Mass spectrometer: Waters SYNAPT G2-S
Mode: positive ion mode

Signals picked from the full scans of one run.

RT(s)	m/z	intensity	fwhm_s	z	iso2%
617	833.643	6.0e2	25	-	-
617	759.831	6.0e2	25	3	-
617	820.543	5.5e2	33	-	-
617	368.422	5.0e2	57	-	-
617	760.041	5.0e2	25	-	-
617	759.383	4.9e2	20	-	-
617	784.502	4.6e2	25	-	-
617	104.107	3.2e2	17	-	-
620	261.111	8.1e2	25	-	-
620	770.510	7.6e2	21	-	-
620	763.505	5.0e2	136	-	-
620	764.597	4.7e2	37	-	-
620	176.118	4.6e2	154	-	-
620	782.163	3.5e2	28	-	-
625	703.570	1.0e3	40	-	-
625	778.475	4.8e2	52	-	-
625	331.207	3.4e2	41	-	-
629	383.313	1.5e3	25	-	-
629	790.545	1.3e3	37	-	-
629	814.553	9.0e2	72	1	-
629	725.552	8.4e2	33	-	-
629	847.550	5.5e2	43	-	-
629	811.675	5.3e2	36	-	-
629	800.555	4.9e2	25	-	-
629	727.556	3.1e2	25	-	-
634	822.549	1.6e3	15	-	-
634	788.536	1.5e3	33	-	-
634	849.546	1.4e3	23	-	-
634	815.620	9.9e2	36	-	-
634	767.548	8.1e2	28	-	-
634	796.068	7.4e2	28	-	-
634	833.654	6.5e2	37	-	-
634	771.566	5.9e2	56	-	-
634	791.521	4.3e2	45	-	-
634	421.145	3.3e2	32	-	-
634	823.602	3.3e2	65	-	-
637	813.541	6.1e2	37	-	-
637	793.563	6.0e2	28	-	-
637	793.537	5.2e2	65	-	-
637	799.556	3.8e2	73	-	-
